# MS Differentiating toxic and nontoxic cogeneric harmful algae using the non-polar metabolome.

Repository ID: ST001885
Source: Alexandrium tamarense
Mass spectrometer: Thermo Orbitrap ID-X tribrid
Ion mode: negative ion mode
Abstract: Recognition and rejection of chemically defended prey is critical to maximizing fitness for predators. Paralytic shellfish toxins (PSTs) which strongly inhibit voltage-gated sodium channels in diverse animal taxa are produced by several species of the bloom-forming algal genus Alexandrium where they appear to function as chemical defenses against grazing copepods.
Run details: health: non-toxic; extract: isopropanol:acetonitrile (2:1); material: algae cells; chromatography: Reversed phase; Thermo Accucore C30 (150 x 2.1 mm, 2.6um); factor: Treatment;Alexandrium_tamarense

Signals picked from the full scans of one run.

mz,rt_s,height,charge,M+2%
898.447,136,9.3e4,-,-
661.417,136,9.0e4,-,-
784.522,137,5.5e5,1,-
913.458,137,5.1e5,1,-
895.447,137,5.0e5,1,-
726.480,137,4.0e5,1,-
944.552,137,2.4e5,1,42
622.417,137,1.9e5,-,-
925.573,137,1.9e5,-,-
430.318,137,1.7e5,-,-
779.438,137,1.6e5,1,-
876.548,137,1.5e5,-,-
833.470,137,1.5e5,-,-
815.459,137,1.4e5,-,-
667.409,137,1.4e5,-,-
863.589,137,1.1e5,-,-
419.032,137,9.0e4,-,-
816.527,137,4.1e5,1,-
897.463,137,3.8e5,1,-
271.228,137,3.5e5,-,-
1019.523,137,1.9e5,-,-
715.350,137,1.2e5,-,-
755.382,137,1.2e5,-,-
959.447,138,3.5e5,1,-
836.444,138,1.7e5,-,-
817.475,138,1.5e5,1,-
910.581,138,1.2e5,-,-
695.401,138,1.2e5,-,-
291.008,138,1.2e5,-,-
226.995,138,1.1e5,-,-
276.992,138,1.0e5,-,-
741.354,138,5.4e5,1,-
941.437,138,4.1e5,1,-
799.464,138,3.9e5,1,-
835.488,138,3.4e5,1,-
817.431,138,3.2e5,1,-
471.333,138,2.7e5,1,-
834.538,138,2.4e5,1,-
781.454,138,2.1e5,1,-
379.234,138,2.0e5,-,-
761.461,138,1.5e5,-,-
885.501,138,1.3e5,1,-
885.533,138,1.2e5,-,-
651.411,138,1.0e5,-,-
455.014,138,9.6e4,-,-
708.469,138,8.9e4,-,-
365.248,139,3.8e5,-,-
664.383,139,3.6e5,1,31
943.452,139,3.2e5,1,-
819.446,139,3.1e5,-,-
449.312,139,2.7e5,-,-
989.549,139,2.7e5,1,-
1027.486,139,2.4e5,-,-
355.227,139,1.5e5,-,-
859.486,139,1.5e5,-,-
502.376,139,1.4e5,-,-
1127.705,139,1.2e5,-,-
646.417,139,1.0e5,-,-
368.999,139,9.8e4,-,-
795.457,139,9.1e4,-,-
1088.957,139,9.1e4,-,-
427.158,139,4.1e5,1,-
963.935,139,3.7e5,-,-
653.427,139,1.9e5,-,-
946.569,139,1.7e5,1,-
877.527,139,1.5e5,-,-
591.357,139,1.2e5,-,-
411.210,139,1.0e5,-,-
767.405,139,9.0e4,-,-
352.285,140,5.1e5,1,-
866.482,140,1.5e5,-,-
787.477,140,1.4e5,-,-
783.471,140,1.2e5,-,-
630.383,140,1.2e5,-,-
747.289,140,9.1e4,-,-
714.443,141,3.4e5,1,-
411.359,141,3.1e5,-,-
512.360,141,2.9e5,-,-
626.336,141,1.9e5,-,-
882.538,141,1.5e5,-,-
505.011,141,1.5e5,-,-
750.480,141,1.4e5,-,-
466.354,141,1.2e5,-,-
419.302,141,1.2e5,-,-
979.568,141,1.1e5,-,-
567.088,141,1.1e5,-,-
423.007,141,9.3e4,-,-
849.557,141,3.2e5,1,-
777.446,141,2.5e5,1,-
538.376,141,1.5e5,-,-
345.104,141,1.4e5,-,-
854.528,141,1.3e5,-,-
1665.958,141,1.2e5,-,-
987.497,141,1.1e5,-,-
355.019,141,1.1e5,-,-
820.522,141,1.1e5,-,-
259.002,141,1.1e5,-,-
387.026,141,1.0e5,-,-
855.454,142,1.8e5,1,-
846.538,142,1.7e5,1,-
373.194,142,1.6e5,-,-
856.543,142,1.3e5,-,-
437.023,142,1.0e5,-,-
241.011,142,9.4e4,-,-
940.580,142,4.6e5,1,-
764.496,142,4.1e5,1,-
712.464,142,2.6e5,-,-
928.557,142,2.4e5,-,-
894.596,142,2.1e5,-,-
857.497,142,1.9e5,-,-
323.013,142,1.3e5,-,-
928.538,142,1.3e5,-,-
926.542,142,1.3e5,-,-
487.020,142,1.2e5,-,-
751.443,142,1.1e5,-,-
502.331,142,1.1e5,-,-
844.506,143,5.4e5,1,26
349.241,143,5.0e5,-,-
377.268,143,3.0e5,-,-
895.510,143,2.8e5,1,-
700.446,143,2.2e5,-,-
870.523,143,1.6e5,-,-
899.461,143,1.3e5,-,-
437.268,143,1.2e5,-,-
607.385,143,1.2e5,-,-
930.559,143,9.5e4,-,-
421.275,143,4.6e5,-,-
443.302,143,4.5e5,-,-
861.501,143,4.2e5,1,-
909.525,143,3.6e5,-,-
847.487,143,3.6e5,1,-
786.428,143,3.5e5,-,-
859.452,143,3.5e5,1,55
851.462,143,3.3e5,1,-
431.331,143,2.8e5,-,-
413.247,143,2.6e5,-,-
423.291,143,2.5e5,-,-
905.530,143,2.3e5,1,-
766.511,143,2.2e5,-,-
820.450,143,2.1e5,-,-
783.490,143,2.1e5,1,-
458.336,143,1.9e5,-,-
465.336,143,1.7e5,-,-
716.459,143,1.7e5,-,-
767.441,143,1.6e5,-,-
687.390,143,1.6e5,-,-
428.270,143,1.5e5,-,-
571.348,143,1.3e5,-,-
865.443,143,1.2e5,-,-
609.490,143,1.1e5,-,-
623.506,143,1.1e5,-,-
825.480,143,1.0e5,-,-
797.472,143,9.6e4,-,-
792.527,143,9.5e4,-,-
297.244,144,5.5e5,-,-
881.449,144,5.1e5,1,36
783.457,144,4.3e5,1,-
951.494,144,3.9e5,1,-
457.333,144,3.9e5,-,-
299.259,144,3.9e5,-,-
430.195,144,3.8e5,-,-
831.457,144,3.8e5,1,-
856.579,144,3.7e5,1,-
455.302,144,3.6e5,-,-
787.427,144,3.5e5,-,-
997.811,144,3.3e5,1,-
784.427,144,3.3e5,-,-
585.364,144,3.1e5,-,-
481.300,144,3.0e5,-,-
788.430,144,2.9e5,-,-
475.344,144,2.8e5,-,-
271.228,144,2.7e5,-,-
1053.520,144,2.6e5,-,-
255.233,144,2.5e5,-,-
781.428,144,2.4e5,-,-
427.201,144,2.4e5,-,-
702.462,144,2.2e5,-,-
449.328,144,2.1e5,-,-
325.184,144,1.8e5,-,-
927.538,144,1.7e5,-,-
553.376,144,1.7e5,-,-
952.601,144,1.7e5,-,-
864.420,144,1.6e5,-,-
967.567,144,1.6e5,-,-
509.362,144,1.6e5,-,-
369.301,144,1.6e5,-,-
885.569,144,1.5e5,-,-
783.426,144,1.5e5,-,-
755.474,144,1.5e5,-,-
723.399,144,1.5e5,-,-
968.596,144,1.2e5,-,-
733.358,144,1.2e5,-,-
685.466,144,1.1e5,-,-
497.349,144,1.1e5,-,-
1047.554,144,1.1e5,-,-
644.393,144,1.1e5,-,-
405.301,144,1.0e5,-,-
858.523,144,9.9e4,-,-
868.505,144,9.6e4,-,-
869.575,144,5.2e5,1,-
877.588,144,4.3e5,1,-
785.426,144,4.2e5,-,-
1008.606,144,3.9e5,-,-
781.478,144,3.7e5,1,-
380.280,144,3.4e5,-,-
685.435,144,3.2e5,1,-
285.244,144,2.7e5,-,-
473.307,144,2.6e5,1,-
698.467,144,2.6e5,-,-
735.433,144,2.4e5,-,-
929.560,144,2.3e5,-,-
803.426,144,2.2e5,1,-
875.483,144,1.8e5,-,-
879.511,144,1.8e5,-,-
717.481,144,1.7e5,-,-
805.489,144,1.6e5,1,-
469.318,144,1.6e5,-,-
851.564,144,1.6e5,-,-
691.419,144,1.6e5,-,-
819.490,144,1.3e5,-,-
984.562,144,1.3e5,-,-
599.380,144,1.3e5,-,-
775.477,144,1.3e5,-,-
1010.583,144,1.2e5,-,-
435.279,144,1.1e5,-,-
929.596,144,9.6e4,-,-
812.516,145,5.2e5,1,-
833.506,145,4.9e5,1,-
481.333,145,3.6e5,-,-
173.435,145,3.3e5,-,-
156.981,145,2.8e5,-,-
716.478,145,2.2e5,-,-
473.293,145,1.7e5,-,-
753.459,145,1.7e5,-,-
910.536,145,1.6e5,1,-
882.574,145,1.4e5,-,-
890.503,145,1.3e5,-,-
156.066,145,1.2e5,-,-
751.431,145,1.2e5,-,-
735.520,145,1.1e5,-,-
853.544,145,1.1e5,-,-
508.365,145,8.8e4,-,-
681.401,146,4.4e5,1,-
542.363,146,4.0e5,-,-
379.158,146,3.7e5,-,-
704.414,146,3.7e5,-,-
863.517,146,3.4e5,1,-
595.361,146,2.7e5,-,-
293.176,146,2.5e5,-,-
1005.543,146,2.4e5,1,-
325.275,146,2.1e5,-,-
1054.524,146,2.0e5,-,-
689.403,146,1.8e5,-,-
903.551,146,1.6e5,-,-
941.564,146,1.3e5,-,-
609.400,146,1.2e5,-,-
887.517,146,1.2e5,-,-
827.496,146,1.2e5,-,-
763.464,146,1.1e5,-,-
455.386,146,1.0e5,-,-
744.423,146,3.8e5,1,-
867.559,146,3.7e5,1,-
748.485,146,3.1e5,1,-
883.590,146,3.1e5,1,-
992.611,146,3.0e5,1,-
874.518,146,2.7e5,-,-
1009.609,146,2.6e5,-,-
850.504,146,2.2e5,-,-
883.554,146,2.0e5,-,-
693.548,146,1.9e5,-,-
842.564,146,1.8e5,1,-
668.438,146,1.7e5,-,-
826.532,146,1.7e5,-,-
665.355,146,1.4e5,-,-
681.389,146,1.2e5,-,-
821.485,146,1.1e5,-,-
864.439,147,4.7e5,1,48
746.470,147,4.1e5,1,-
831.491,147,3.6e5,-,-
734.394,147,2.9e5,-,-
618.364,147,2.5e5,-,-
655.159,147,2.0e5,-,-
976.556,147,2.0e5,-,-
872.554,147,1.9e5,-,-
889.452,147,1.8e5,-,-
1365.976,147,1.8e5,-,-
616.349,147,1.7e5,-,-
475.358,147,1.7e5,-,-
803.474,147,1.6e5,-,-
730.475,147,1.6e5,-,-
666.368,147,1.5e5,-,-
259.002,147,1.4e5,-,-
943.575,147,1.2e5,-,-
441.370,147,1.1e5,-,-
430.270,147,1.0e5,-,-
697.407,147,1.0e5,-,-
717.397,147,9.6e4,-,-
231.932,147,8.8e4,-,-
438.267,147,2.2e5,-,-
836.553,147,1.8e5,1,-
947.501,147,1.3e5,-,-
391.001,147,1.3e5,-,-
757.487,147,1.1e5,-,-
731.413,147,1.0e5,-,-
755.404,147,9.0e4,-,-
970.627,148,4.8e5,1,-
862.569,148,3.0e5,1,-
1027.554,148,1.7e5,1,-
930.044,148,1.1e5,-,-
623.142,148,8.9e4,-,-
877.499,148,5.5e5,1,-
665.406,148,2.4e5,1,-
703.443,148,2.1e5,1,-
695.453,148,2.0e5,1,-
910.573,148,1.9e5,1,-
709.407,148,1.6e5,1,-
832.494,148,1.6e5,-,-
405.017,148,1.5e5,-,-
790.512,148,1.3e5,-,-
323.013,148,1.2e5,-,-
896.548,148,9.2e4,-,-
952.546,149,2.5e5,2,-
405.268,149,2.4e5,-,-
1861.097,149,1.2e5,1,-
778.496,149,9.9e4,-,-
858.577,149,9.6e4,-,-
569.022,149,9.2e4,-,-
369.035,149,8.8e4,-,-
930.574,149,5.0e5,1,-
595.421,149,3.4e5,1,-
804.527,149,2.0e5,1,-
485.349,149,2.0e5,1,-
226.995,149,9.2e4,-,-
897.570,150,3.9e5,1,13
683.416,150,3.7e5,1,-
913.601,150,3.2e5,1,-
808.477,150,2.6e5,1,-
742.444,150,2.5e5,1,80
311.259,150,2.0e5,-,-
548.361,150,2.0e5,-,-
345.104,150,1.5e5,-,-
1299.639,150,1.4e5,-,-
613.395,150,1.3e5,-,-
631.396,150,1.2e5,-,-
519.027,150,9.8e4,-,-
1265.982,150,9.1e4,-,-
657.376,151,4.1e5,1,-
912.562,151,3.3e5,-,-
659.391,151,2.2e5,1,-
781.421,151,2.1e5,1,-
513.381,151,1.6e5,-,-
683.391,151,1.5e5,1,-
929.596,151,1.4e5,1,-
899.517,151,1.2e5,1,-
291.008,151,1.2e5,-,-
368.999,151,1.2e5,-,-
667.421,151,2.2e5,-,-
455.014,151,1.0e5,-,-
962.637,152,3.4e5,1,-
898.606,152,2.2e5,1,-
537.323,152,2.1e5,1,-
586.312,152,1.8e5,-,-
518.326,152,1.5e5,-,-
815.508,152,1.5e5,1,-
806.543,152,1.4e5,-,-
632.302,152,1.2e5,-,-
680.393,152,1.0e5,-,-
749.446,152,9.8e4,-,-
308.998,152,9.2e4,-,-
192.989,152,8.8e4,-,-
808.501,152,5.4e5,1,-
1029.569,152,4.9e5,1,35
776.383,152,1.8e5,1,-
917.543,152,1.6e5,1,-
891.467,152,1.6e5,1,-
488.266,152,1.5e5,-,-
1019.590,152,1.4e5,-,-
755.475,152,1.1e5,-,-
697.453,152,8.8e4,-,-
874.569,153,5.0e5,1,-
951.553,153,3.5e5,1,69
521.328,153,3.3e5,1,-
299.099,153,3.0e5,-,-
772.454,153,2.9e5,1,-
1137.586,153,2.9e5,1,34
961.582,153,2.8e5,1,-
772.501,153,2.7e5,1,-
803.495,153,2.2e5,1,-
795.436,153,2.0e5,-,-
641.107,153,1.6e5,-,-
355.019,153,1.5e5,-,-
341.004,153,1.4e5,-,-
471.312,153,1.1e5,-,-
668.425,153,1.1e5,-,-
895.549,153,1.0e5,-,-
1207.644,153,9.3e4,1,-
508.365,153,3.5e5,1,-
655.443,153,2.8e5,1,-
819.490,153,2.6e5,1,-
871.590,153,2.5e5,1,-
